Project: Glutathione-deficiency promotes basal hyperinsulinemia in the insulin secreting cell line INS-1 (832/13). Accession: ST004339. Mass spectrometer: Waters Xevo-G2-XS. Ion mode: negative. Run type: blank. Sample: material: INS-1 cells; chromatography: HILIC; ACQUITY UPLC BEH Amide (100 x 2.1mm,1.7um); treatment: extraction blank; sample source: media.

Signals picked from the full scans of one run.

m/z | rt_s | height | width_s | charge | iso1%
155.945 | 405 | 3.4e3 | 14 | - | -
238.091 | 406 | 4.3e3 | 4 | - | -
349.162 | 407 | 3.5e3 | 4 | 1 | 22
159.892 | 407 | 4.0e3 | 5 | - | -
238.869 | 408 | 8.0e3 | 6 | - | -
234.873 | 408 | 5.8e3 | 5 | - | -
239.870 | 408 | 4.8e3 | 7 | - | -
242.873 | 408 | 4.8e3 | 4 | - | -
160.892 | 408 | 4.5e3 | 5 | - | -
236.870 | 408 | 4.4e3 | 6 | - | -
237.870 | 408 | 7.3e3 | 6 | - | -
240.870 | 408 | 1.2e4 | 6 | - | -
162.892 | 408 | 5.3e3 | 6 | - | -
156.895 | 408 | 4.2e3 | 4 | - | -
238.094 | 408 | 3.6e3 | 2 | - | -
155.064 | 409 | 2.9e3 | 29 | - | -
225.166 | 409 | 6.5e3 | 3 | - | -
310.142 | 409 | 4.9e3 | 5 | - | -
214.913 | 410 | 3.4e3 | 27 | - | -
173.957 | 410 | 6.1e3 | 31 | - | -
256.178 | 410 | 3.6e3 | 3 | - | -
366.120 | 411 | 1.6e4 | 6 | - | -
292.891 | 411 | 6.3e3 | 27 | - | -
365.124 | 411 | 3.9e3 | 6 | - | -
238.091 | 411 | 3.5e3 | 2 | - | -
348.177 | 411 | 9.2e3 | 3 | - | -
221.028 | 411 | 3.7e3 | 9 | - | -
178.982 | 411 | 3.8e3 | 29 | - | -
159.022 | 412 | 3.3e3 | 4 | - | -
154.946 | 412 | 3.6e4 | 30 | - | -
359.124 | 412 | 5.2e3 | 4 | - | -
196.993 | 413 | 2.3e4 | 31 | 1 | 13
425.121 | 413 | 4.8e3 | 30 | - | -
239.040 | 413 | 7.4e3 | 3 | - | -
221.031 | 413 | 3.6e3 | 3 | - | -
256.962 | 414 | 4.3e3 | 27 | - | -
232.925 | 414 | 2.2e4 | 12 | - | -
174.954 | 414 | 5.1e3 | 31 | - | -
94.979 | 415 | 1.4e4 | 34 | - | -
76.969 | 415 | 5.5e3 | 35 | - | -
162.031 | 415 | 3.0e3 | 5 | - | -
469.161 | 415 | 5.9e3 | 4 | 1 | 26
496.156 | 415 | 3.8e3 | 8 | 1 | 43
371.105 | 415 | 3.1e3 | 31 | - | -
398.122 | 416 | 8.9e3 | 32 | 1 | 21
567.198 | 416 | 3.7e3 | 4 | - | -
130.086 | 416 | 3.5e3 | 32 | - | -
203.101 | 416 | 3.2e3 | 4 | - | -
540.197 | 416 | 3.1e3 | 3 | - | -
280.105 | 416 | 9.3e3 | 9 | - | -
260.998 | 416 | 2.1e4 | 3 | 1 | 10
544.987 | 416 | 6.2e3 | 2 | 1 | 16
523.004 | 416 | 5.0e3 | 2 | 1 | 20
151.983 | 417 | 1.0e4 | 3 | - | -
217.082 | 417 | 3.4e3 | 1 | - | -
462.112 | 418 | 2.0e4 | 2 | 1 | 23
238.094 | 418 | 4.0e3 | 3 | - | -
396.142 | 418 | 2.5e4 | 2 | - | -
440.517 | 418 | 2.5e4 | 2 | - | -
294.082 | 418 | 1.3e4 | 2 | 1 | 16
476.193 | 418 | 7.5e3 | 1 | - | -
197.565 | 418 | 6.9e3 | 3 | - | -
387.045 | 418 | 1.7e4 | 2 | - | -
494.028 | 418 | 8.8e3 | 1 | - | -
496.032 | 418 | 8.0e3 | 1 | - | -
191.018 | 418 | 7.6e3 | 1 | - | -
325.183 | 418 | 7.4e3 | 37 | 1 | 22
492.024 | 418 | 6.3e3 | 2 | - | -
311.168 | 418 | 5.8e3 | 30 | - | -
493.024 | 418 | 4.6e3 | 2 | - | -
560.081 | 418 | 3.2e3 | 1 | - | -
136.964 | 418 | 3.0e3 | 3 | - | -
358.964 | 419 | 3.0e3 | 2 | - | -
318.973 | 419 | 4.4e3 | 4 | - | -
242.850 | 420 | 3.8e3 | 3 | - | -
254.895 | 420 | 3.2e4 | 2 | 1 | 5
97.612 | 420 | 2.1e4 | 2 | - | -
314.860 | 420 | 1.9e4 | 3 | - | -
285.009 | 420 | 1.5e4 | 3 | 1 | 12
97.958 | 420 | 1.4e4 | 3 | - | -
138.969 | 420 | 8.3e3 | 2 | - | -
312.881 | 420 | 5.7e3 | 3 | 1 | 14
364.967 | 420 | 4.7e3 | 2 | 1 | 17
322.807 | 420 | 2.9e3 | 3 | - | -
237.882 | 420 | 1.6e4 | 3 | - | -
336.858 | 420 | 7.1e3 | 4 | - | -
259.838 | 421 | 4.8e3 | 4 | 1 | 14
218.905 | 421 | 3.5e3 | 3 | - | -
456.805 | 422 | 5.0e3 | 4 | - | -
348.176 | 422 | 9.4e3 | 3 | 1 | 17
576.754 | 422 | 3.6e3 | 4 | - | -
228.134 | 422 | 3.5e3 | 3 | 1 | 15
176.931 | 422 | 2.1e4 | 4 | - | -
175.936 | 422 | 1.6e4 | 7 | - | -
531.005 | 423 | 5.4e3 | 3 | - | -
248.973 | 423 | 8.8e3 | 48 | - | -
330.891 | 423 | 4.5e3 | 5 | - | -
237.087 | 424 | 4.2e3 | 2 | - | -
478.789 | 424 | 5.7e3 | 2 | - | -
522.752 | 424 | 3.1e3 | 3 | - | -
260.872 | 425 | 3.7e4 | 3 | - | -
298.859 | 425 | 3.1e4 | 2 | - | -
158.924 | 425 | 2.4e4 | 2 | - | -
316.867 | 425 | 1.9e4 | 2 | - | -
376.835 | 425 | 8.4e3 | 2 | - | -
242.873 | 426 | 5.0e3 | 5 | - | -
240.870 | 426 | 1.2e4 | 4 | 1 | 8
312.855 | 426 | 9.7e3 | 4 | - | -
237.870 | 426 | 8.6e3 | 4 | - | -
405.080 | 426 | 8.6e3 | 2 | - | -
234.873 | 426 | 6.8e3 | 4 | - | -
310.856 | 426 | 6.0e3 | 4 | - | -
309.854 | 426 | 5.5e3 | 4 | - | -
306.855 | 426 | 5.4e3 | 4 | - | -
442.090 | 426 | 4.1e3 | 5 | - | -
288.950 | 426 | 3.7e3 | 5 | - | -
311.855 | 426 | 3.7e3 | 4 | - | -
318.973 | 426 | 3.5e3 | 3 | - | -
308.853 | 426 | 3.1e3 | 4 | - | -
415.080 | 426 | 3.1e3 | 2 | - | -
387.045 | 426 | 2.4e4 | 4 | 1 | 17
325.184 | 426 | 1.8e4 | 4 | 1 | 21
311.167 | 426 | 1.2e4 | 4 | 1 | 17
191.019 | 426 | 1.0e4 | 5 | - | -
332.057 | 426 | 6.2e3 | 3 | - | -
339.200 | 426 | 6.1e3 | 4 | 1 | 25
297.151 | 426 | 5.0e3 | 4 | 1 | 17
328.019 | 426 | 4.6e3 | 4 | - | -
329.006 | 426 | 3.7e3 | 4 | - | -
435.125 | 426 | 3.1e3 | 4 | - | -
424.046 | 426 | 2.9e3 | 3 | - | -
440.131 | 427 | 2.6e4 | 2 | 1 | 19
343.996 | 427 | 1.6e4 | 2 | 1 | 8
265.146 | 427 | 4.4e3 | 5 | - | -
563.121 | 427 | 4.3e3 | 2 | 1 | 32
495.162 | 427 | 4.2e3 | 2 | - | -
323.028 | 427 | 3.8e3 | 4 | 1 | 22
458.086 | 427 | 3.6e3 | 1 | - | -
302.067 | 427 | 3.4e3 | 2 | - | -
136.964 | 427 | 3.0e3 | 6 | - | -
172.956 | 427 | 2.7e4 | 2 | - | -
294.082 | 427 | 1.9e4 | 2 | - | -
154.946 | 427 | 1.5e4 | 2 | - | -
196.992 | 427 | 1.0e4 | 2 | - | -
120.011 | 427 | 1.0e4 | 2 | - | -
433.040 | 427 | 9.3e3 | 2 | 1 | 18
232.925 | 427 | 8.4e3 | 2 | - | -
307.113 | 427 | 8.3e3 | 1 | - | -
477.187 | 427 | 5.9e3 | 1 | - | -
154.060 | 427 | 5.7e3 | 2 | - | -
280.105 | 427 | 5.6e3 | 2 | - | -
145.059 | 427 | 3.2e3 | 2 | - | -
314.054 | 427 | 1.1e4 | 2 | - | -
240.016 | 427 | 4.4e3 | 3 | - | -
401.070 | 427 | 3.9e3 | 1 | - | -
386.062 | 427 | 3.5e3 | 2 | - | -
194.012 | 427 | 2.9e3 | 2 | - | -
234.914 | 428 | 3.2e4 | 2 | - | -
389.049 | 428 | 3.0e4 | 1 | - | -
235.913 | 428 | 3.0e3 | 3 | - | -
374.844 | 428 | 1.1e4 | 1 | - | -
98.956 | 428 | 1.0e4 | 2 | - | -
79.956 | 428 | 6.0e3 | 2 | - | -
240.895 | 428 | 3.2e4 | 8 | - | -
338.915 | 428 | 1.2e4 | 9 | 1 | 13
239.898 | 428 | 1.1e4 | 2 | - | -
454.815 | 428 | 4.0e3 | 2 | - | -
394.845 | 429 | 1.4e4 | 8 | 1 | 12
220.882 | 429 | 9.0e3 | 10 | - | -
360.817 | 429 | 6.9e3 | 5 | - | -
356.859 | 429 | 6.1e3 | 8 | - | -
407.812 | 429 | 4.8e3 | 5 | 1 | 32
237.901 | 429 | 1.4e4 | 6 | - | -
447.795 | 429 | 9.3e3 | 5 | 1 | 44
377.830 | 429 | 6.0e3 | 5 | - | -
505.986 | 429 | 5.5e3 | 10 | - | -
378.829 | 429 | 4.6e3 | 4 | - | -
337.846 | 429 | 4.0e3 | 6 | - | -
477.779 | 429 | 3.1e3 | 6 | - | -
336.874 | 429 | 3.0e4 | 5 | - | -
376.836 | 429 | 2.9e4 | 5 | - | -
178.939 | 429 | 1.8e4 | 4 | - | -
456.801 | 429 | 1.3e4 | 5 | - | -
496.785 | 429 | 1.3e4 | 5 | 1 | 23
335.879 | 429 | 1.2e4 | 4 | - | -
572.789 | 429 | 6.9e3 | 4 | 1 | 14
576.759 | 429 | 6.3e3 | 4 | - | -
398.886 | 429 | 6.0e3 | 8 | - | -
388.817 | 429 | 5.3e3 | 4 | - | -
507.772 | 429 | 4.4e3 | 3 | 1 | 35
255.912 | 429 | 4.2e3 | 8 | - | -
317.367 | 429 | 3.7e3 | 4 | - | -
638.783 | 429 | 3.6e3 | 3 | - | -
438.791 | 430 | 2.0e4 | 4 | - | -
218.890 | 430 | 1.8e4 | 5 | - | -
444.950 | 430 | 1.4e4 | 4 | - | -
516.858 | 430 | 1.2e4 | 4 | 1 | 13
636.742 | 430 | 1.2e4 | 4 | - | -
656.724 | 430 | 1.1e4 | 4 | 1 | 19
299.858 | 430 | 1.0e4 | 4 | - | -
300.858 | 430 | 9.6e3 | 4 | - | -
267.880 | 430 | 7.2e3 | 5 | - | -
400.869 | 430 | 7.1e3 | 3 | 1 | 14
427.316 | 430 | 6.5e3 | 3 | - | -
412.868 | 430 | 5.9e3 | 5 | 1 | 13
80.962 | 430 | 5.2e3 | 6 | - | -
416.307 | 430 | 5.2e3 | 3 | - | -
774.679 | 430 | 5.2e3 | 4 | 1 | 21
736.754 | 430 | 4.8e3 | 3 | 1 | 20
432.854 | 430 | 4.3e3 | 4 | - | -
458.801 | 430 | 4.2e3 | 5 | - | -
694.712 | 430 | 3.5e3 | 4 | 1 | 25
362.951 | 430 | 3.5e3 | 6 | - | -
578.763 | 430 | 3.3e3 | 5 | - | -
618.783 | 430 | 3.2e3 | 4 | - | -
674.730 | 430 | 3.1e3 | 4 | - | -
526.764 | 430 | 3.0e3 | 4 | 1 | 42
198.917 | 430 | 3.6e4 | 6 | - | -
216.928 | 430 | 3.6e4 | 6 | - | -
314.902 | 430 | 1.8e4 | 3 | - | -
156.935 | 430 | 1.0e4 | 7 | - | -
320.905 | 430 | 8.9e3 | 5 | 1 | 13
256.906 | 430 | 7.6e3 | 7 | - | -
281.845 | 430 | 6.5e3 | 4 | - | -
180.972 | 430 | 5.0e3 | 5 | - | -
547.754 | 430 | 4.9e3 | 4 | 1 | 33
736.763 | 430 | 4.4e3 | 3 | 1 | 22
566.749 | 430 | 4.2e3 | 4 | - | -
558.747 | 430 | 4.1e3 | 2 | - | -
79.546 | 430 | 3.9e3 | 3 | - | -
468.818 | 430 | 3.0e3 | 4 | - | -
358.825 | 430 | 1.8e4 | 4 | 1 | 10
346.978 | 430 | 5.3e3 | 3 | - | -
517.761 | 430 | 5.0e3 | 5 | - | -
584.884 | 430 | 4.8e3 | 4 | 1 | 21
520.830 | 430 | 3.4e3 | 4 | - | -
557.745 | 430 | 3.2e3 | 4 | - | -
635.745 | 431 | 1.2e4 | 4 | - | -
536.767 | 431 | 1.1e4 | 4 | - | -
498.848 | 431 | 1.0e4 | 4 | 1 | 14
282.846 | 431 | 6.1e3 | 4 | - | -
346.973 | 431 | 5.4e3 | 6 | 1 | 19
596.734 | 431 | 4.7e3 | 4 | - | -
487.779 | 431 | 4.2e3 | 4 | - | -
538.784 | 431 | 4.0e3 | 3 | - | -
428.837 | 431 | 5.0e3 | 5 | - | -
386.834 | 432 | 9.1e3 | 6 | 1 | 21
307.150 | 432 | 3.4e4 | 4 | 1 | 13
187.107 | 432 | 6.7e3 | 5 | - | -
405.126 | 432 | 5.2e3 | 3 | 1 | 17
497.166 | 432 | 4.8e3 | 10 | - | -
534.778 | 433 | 3.3e3 | 8 | - | -
555.054 | 433 | 9.4e3 | 3 | 1 | 18
531.110 | 433 | 4.8e3 | 3 | - | -
553.091 | 434 | 7.4e3 | 3 | 1 | 19
239.895 | 434 | 5.5e3 | 3 | - | -
237.090 | 434 | 3.7e3 | 3 | - | -
455.114 | 434 | 7.4e3 | 3 | - | -
220.879 | 434 | 5.5e3 | 5 | - | -
359.123 | 434 | 4.1e3 | 3 | 1 | 23
225.006 | 434 | 3.1e3 | 3 | - | -
566.121 | 435 | 7.4e3 | 7 | 1 | 29
420.196 | 435 | 4.2e3 | 3 | - | -
135.943 | 435 | 2.9e3 | 14 | - | -
325.036 | 436 | 1.9e4 | 2 | 1 | 11
285.020 | 436 | 3.1e3 | 6 | - | -
313.050 | 436 | 3.7e3 | 8 | - | -
313.055 | 437 | 3.4e3 | 6 | - | -
469.203 | 437 | 3.3e3 | 3 | 1 | 30
245.124 | 437 | 3.2e3 | 4 | - | -
521.028 | 437 | 7.6e3 | 3 | 1 | 16
151.983 | 438 | 1.2e4 | 3 | - | -
357.079 | 438 | 9.1e3 | 3 | 1 | 16
381.026 | 438 | 7.2e3 | 3 | 1 | 20
281.027 | 438 | 4.7e3 | 3 | - | -
423.051 | 438 | 8.6e3 | 4 | 1 | 19
273.073 | 438 | 1.1e4 | 5 | 1 | 13
427.007 | 439 | 1.3e4 | 7 | - | -
247.093 | 439 | 9.9e3 | 4 | - | -
291.394 | 439 | 1.4e4 | 3 | - | -
457.157 | 439 | 3.6e3 | 3 | 1 | 25
333.037 | 439 | 8.3e3 | 4 | 1 | 17
210.990 | 440 | 3.3e3 | 3 | - | -
239.169 | 440 | 1.4e4 | 2 | - | -
260.939 | 441 | 3.7e3 | 11 | - | -
239.895 | 441 | 3.1e3 | 4 | - | -
265.146 | 441 | 4.1e3 | 3 | 1 | 18
220.882 | 441 | 3.8e3 | 5 | - | -
285.016 | 441 | 2.9e3 | 5 | - | -
196.894 | 442 | 5.6e3 | 21 | - | -
316.872 | 442 | 4.8e3 | 6 | - | -
156.934 | 442 | 5.1e3 | 7 | - | -
252.924 | 442 | 5.1e3 | 2 | - | -
514.778 | 442 | 3.2e3 | 18 | - | -
454.811 | 443 | 4.1e3 | 25 | 1 | 16
256.909 | 443 | 3.2e3 | 3 | - | -
298.866 | 443 | 5.9e3 | 7 | 1 | 24
216.925 | 443 | 4.7e3 | 7 | - | -
398.883 | 443 | 3.8e3 | 25 | - | -
436.804 | 444 | 6.7e3 | 22 | 1 | 14
178.883 | 444 | 2.9e3 | 18 | - | -
252.921 | 445 | 5.5e3 | 2 | - | -
219.042 | 445 | 3.4e3 | 2 | - | -
354.059 | 445 | 2.5e4 | 2 | - | -
263.159 | 445 | 1.4e4 | 3 | 1 | 12
427.108 | 445 | 7.8e3 | 4 | - | -
493.148 | 445 | 5.6e3 | 2 | - | -
389.152 | 445 | 4.5e3 | 3 | - | -
125.107 | 445 | 3.6e3 | 3 | - | -
563.119 | 445 | 3.5e3 | 2 | 1 | 40
405.127 | 445 | 1.6e4 | 3 | 1 | 14
477.186 | 445 | 5.8e3 | 2 | - | -
469.202 | 445 | 5.5e3 | 2 | 1 | 24
499.035 | 445 | 4.2e3 | 3 | 1 | 23
403.067 | 445 | 3.7e3 | 2 | - | -
426.022 | 446 | 3.4e4 | 3 | - | -
167.996 | 446 | 3.2e3 | 3 | - | -
232.944 | 448 | 1.2e4 | 2 | - | -
316.877 | 448 | 4.9e3 | 17 | - | -
240.892 | 448 | 3.2e3 | 3 | - | -
297.868 | 449 | 6.0e3 | 24 | - | -
356.835 | 449 | 5.9e3 | 23 | - | -
298.867 | 449 | 5.5e3 | 18 | - | -
278.859 | 449 | 1.5e4 | 17 | - | -
372.857 | 449 | 4.4e3 | 5 | - | -
255.912 | 450 | 2.9e3 | 18 | - | -
136.963 | 451 | 5.0e3 | 10 | - | -
154.974 | 451 | 2.1e4 | 4 | - | -
214.943 | 451 | 1.3e4 | 4 | - | -
232.950 | 451 | 9.3e3 | 3 | - | -
216.928 | 451 | 3.2e3 | 3 | - | -
310.929 | 451 | 3.7e3 | 4 | 1 | 15
285.020 | 451 | 3.9e3 | 9 | - | -
132.029 | 452 | 5.5e3 | 3 | - | -
237.904 | 452 | 2.6e4 | 3 | - | -
255.232 | 452 | 7.5e3 | 45 | - | -
203.103 | 452 | 4.9e3 | 7 | - | -
239.014 | 452 | 4.3e3 | 4 | - | -
265.146 | 453 | 5.8e3 | 18 | - | -
233.957 | 453 | 5.2e3 | 4 | - | -
315.880 | 453 | 4.9e3 | 23 | - | -
375.845 | 453 | 4.3e3 | 24 | - | -
270.103 | 453 | 2.9e3 | 4 | - | -
248.973 | 454 | 8.6e3 | 25 | - | -
246.968 | 454 | 8.6e3 | 3 | - | -
156.935 | 454 | 7.0e3 | 22 | - | -
374.847 | 454 | 3.2e4 | 22 | - | -
434.813 | 454 | 1.0e4 | 22 | - | -
595.094 | 454 | 1.0e4 | 4 | 1 | 21
156.011 | 456 | 3.9e3 | 54 | - | -
688.214 | 456 | 2.9e3 | 3 | 1 | 40
325.183 | 456 | 3.4e4 | 26 | 1 | 18
311.168 | 456 | 2.1e4 | 26 | 1 | 20
152.985 | 458 | 1.3e4 | 3 | - | -
291.084 | 458 | 5.5e3 | 10 | - | -
511.071 | 459 | 4.8e3 | 3 | 2 | 38
285.020 | 459 | 3.5e3 | 2 | - | -
402.994 | 459 | 1.0e4 | 5 | 1 | 14
411.021 | 459 | 3.3e3 | 3 | - | -
412.023 | 459 | 6.3e3 | 4 | - | -
175.946 | 459 | 3.3e3 | 40 | - | -
218.945 | 460 | 9.2e3 | 7 | - | -
258.951 | 460 | 6.4e3 | 2 | - | -
297.152 | 460 | 7.3e3 | 26 | 1 | 21
276.869 | 460 | 5.6e3 | 16 | - | -
237.904 | 461 | 4.6e3 | 2 | - | -
285.016 | 461 | 3.8e3 | 3 | 1 | 19
339.199 | 461 | 1.1e4 | 26 | 1 | 20
440.132 | 461 | 2.9e3 | 14 | - | -
252.924 | 462 | 1.5e4 | 20 | - | -
340.018 | 462 | 1.2e4 | 3 | 1 | 19
235.913 | 462 | 9.5e3 | 19 | - | -
239.017 | 462 | 3.9e3 | 2 | - | -
313.890 | 462 | 3.3e3 | 17 | - | -
154.948 | 463 | 5.6e3 | 3 | - | -
661.086 | 463 | 2.3e4 | 3 | 1 | 22
483.127 | 463 | 3.5e4 | 3 | 1 | 19
571.108 | 463 | 3.3e4 | 3 | 1 | 21
248.076 | 463 | 2.2e4 | 2 | - | -
563.361 | 463 | 1.5e4 | 1 | - | -
526.120 | 463 | 1.4e4 | 3 | - | -
314.035 | 463 | 1.1e4 | 3 | - | -
501.120 | 463 | 1.0e4 | 3 | 1 | 22
543.076 | 463 | 8.3e3 | 2 | 1 | 25
509.106 | 463 | 7.5e3 | 3 | - | -
570.109 | 463 | 7.0e3 | 4 | - | -
482.131 | 463 | 7.0e3 | 3 | - | -
617.098 | 463 | 5.7e3 | 3 | 1 | 22
128.034 | 463 | 5.2e3 | 3 | - | -
587.065 | 463 | 4.4e3 | 2 | 1 | 34
412.006 | 463 | 3.3e3 | 2 | - | -
433.128 | 463 | 3.3e3 | 3 | 1 | 32
444.081 | 463 | 3.0e3 | 3 | - | -
545.108 | 463 | 2.9e3 | 2 | - | -
417.168 | 464 | 2.0e4 | 3 | - | -
519.129 | 464 | 6.4e3 | 3 | - | -
499.088 | 464 | 4.9e3 | 3 | - | -
416.169 | 464 | 4.2e3 | 3 | - | -
322.022 | 464 | 3.7e3 | 3 | - | -
297.045 | 464 | 3.1e3 | 7 | - | -
